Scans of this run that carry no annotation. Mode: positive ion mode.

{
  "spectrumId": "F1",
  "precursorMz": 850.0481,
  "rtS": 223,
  "mz_values": [101.0033,175.9878,199.1507,212.9099,244.9243,246.9214,299.9271,364.8755,452.9214,487.2541,543.9594,555.0834,561.7958,569.2343,573.3256,594.6438,640.2983,663.8839,667.0912,675.9889,700.1895,777.0916,807.9939,809.0067,813.0868,828.7547,839.4274,850.0483],
  "intensity_values": [7,7,7,12,8,8,13,10,9,7,12,10,9,13,9,8,8,8,8,9,8,8,100,27,7,11,7,14]
}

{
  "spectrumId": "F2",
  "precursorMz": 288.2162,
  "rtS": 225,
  "mz_values": [80.9471,85.0272,107.0502,121.0128,130.0658,137.0937,145.9927,146.9940,149.0128,150.0252,175.0339,199.0187,208.8854,214.0457,216.0115,216.0472,219.0158,223.1126,224.9246,229.1442,232.0591,233.0870,238.9931,247.0505,253.9797,264.8710,269.2199,288.2178],
  "intensity_values": [3,26,3,3,3,3,3,3,5,3,3,3,3,12,3,6,3,4,3,14,6,3,3,3,3,3,3,100]
}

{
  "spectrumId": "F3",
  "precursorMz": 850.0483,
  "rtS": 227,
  "mz_values": [104.1048,182.9670,212.9108,278.9312,314.9756,326.9787,341.0622,349.0286,358.8467,359.9546,373.0775,440.0028,447.9695,495.0831,508.1678,540.8909,571.9324,583.9676,595.6586,675.9849,693.9807,694.3544,734.2693,807.2258,808.0040,808.9991,809.9816,850.0511],
  "intensity_values": [6,8,6,5,4,6,5,5,5,6,4,5,6,5,7,5,6,6,6,7,6,7,5,5,100,10,6,9]
}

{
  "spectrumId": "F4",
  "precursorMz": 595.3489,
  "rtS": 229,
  "mz_values": [126.0896,166.0842,178.0857,180.1008,184.0711,198.1128,211.1186,227.1570,267.1494,272.1500,283.1046,285.1578,292.8938,344.1752,345.1798,346.1485,346.1879,346.8636,391.0470,391.9262,392.8323,406.8993,452.8763,470.2641,471.2702,472.2750,593.3301,595.3522],
  "intensity_values": [5,5,3,4,5,5,3,3,3,5,3,12,3,12,44,3,7,4,3,3,3,3,3,63,8,10,17,100]
}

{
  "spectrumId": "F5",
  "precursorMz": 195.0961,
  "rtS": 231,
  "mz_values": [86.9749,110.9630,116.9830,132.9626,135.0470,137.0182,138.0638,143.9710,154.9875,173.0148,184.0708,185.9653,193.0026,195.0923],
  "intensity_values": [14,14,9,19,14,10,17,8,8,11,11,8,13,100]
}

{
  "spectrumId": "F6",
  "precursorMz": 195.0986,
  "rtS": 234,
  "mz_values": [80.9477,81.0070,98.9853,99.0368,107.0873,113.9518,120.0332,133.0840,135.0485,137.0588,138.0658,146.9926,149.9774,153.0876,170.0665,170.9489,172.9734,183.1209],
  "intensity_values": [95,18,33,29,54,38,71,49,100,29,74,38,46,19,51,62,42,26]
}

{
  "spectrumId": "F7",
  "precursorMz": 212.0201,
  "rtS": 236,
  "mz_values": [80.9476,84.9565,99.0036,116.0008,116.9834,125.9841,126.9920,131.9275,145.0159,150.0622,155.1003,157.9720,165.9762,166.9436,167.9924,168.9924,169.0779,183.9973,187.9654,189.0483,191.0935,194.0078,195.0149,195.1328,196.0041,202.0977,212.0207],
  "intensity_values": [6,5,9,6,3,15,5,8,6,6,5,2,16,6,28,5,2,2,5,3,5,11,3,6,5,7,100]
}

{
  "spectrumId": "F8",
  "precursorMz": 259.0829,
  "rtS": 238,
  "mz_values": [112.9917,122.0931,124.9872,126.9671,139.0726,145.9649,151.9465,164.9781,185.9816,187.0816,195.0869,199.9941,206.0222,212.9809,219.0023,219.0520,223.1358,225.1510,243.0320,256.0388,259.0834],
  "intensity_values": [15,14,7,16,16,13,10,5,18,16,9,7,11,10,9,13,10,14,13,14,100]
}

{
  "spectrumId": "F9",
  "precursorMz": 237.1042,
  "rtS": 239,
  "mz_values": [97.9934,99.0441,127.0056,130.9516,135.0816,137.0601,160.9066,168.0747,169.9818,171.0319,171.9425,177.0896,177.9341,190.0592,192.0801,193.0529,193.0872,193.9288,194.0963,195.1048,207.1585,218.0593,225.0936,231.0762,233.0341,234.0350,237.1035],
  "intensity_values": [8,6,6,5,6,4,6,6,7,5,4,5,3,6,25,8,5,5,83,8,14,4,5,5,4,5,100]
}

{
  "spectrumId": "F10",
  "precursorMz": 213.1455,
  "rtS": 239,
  "mz_values": [84.9598,97.0650,105.0275,125.9826,126.9991,129.9777,131.9323,132.9558,135.1126,143.9822,147.9942,149.9378,150.9841,153.0868,153.1224,159.0798,166.1183,172.9561,195.0142,195.1381,197.1531,213.1446],
  "intensity_values": [16,14,7,14,14,11,11,8,14,6,6,11,11,9,11,11,5,13,9,10,8,100]
}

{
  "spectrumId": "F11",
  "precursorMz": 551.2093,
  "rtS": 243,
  "mz_values": [116.9624,229.9263,257.0244,298.0028,321.9266,344.9465,348.8980,356.9519,357.9824,360.2171,369.3414,375.1782,390.0444,420.9523,429.2355,453.1334,463.1301,470.9880,474.7880,489.2058,502.4105,505.9230,514.9925,526.9985,537.0128,538.9914,545.9638,551.2153],
  "intensity_values": [14,12,15,16,16,15,12,12,16,12,15,100,15,11,17,15,13,11,17,11,12,14,13,39,18,13,13,69]
}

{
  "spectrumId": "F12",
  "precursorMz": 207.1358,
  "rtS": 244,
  "mz_values": [77.0044,80.9469,83.9732,100.0157,129.0674,137.0590,163.1172,164.9784,165.0863,166.0406,166.1154,166.9820,179.0266,184.0090,184.9880,191.0941,191.1393,207.1381],
  "intensity_values": [8,10,9,9,9,6,5,7,8,2,6,8,6,6,6,6,6,100]
}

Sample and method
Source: Homo sapiens
Instrument: maXis 4G
Preparation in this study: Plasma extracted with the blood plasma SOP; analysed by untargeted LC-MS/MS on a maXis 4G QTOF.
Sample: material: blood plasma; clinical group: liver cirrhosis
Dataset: Nobel twin study blood plasma
Accession: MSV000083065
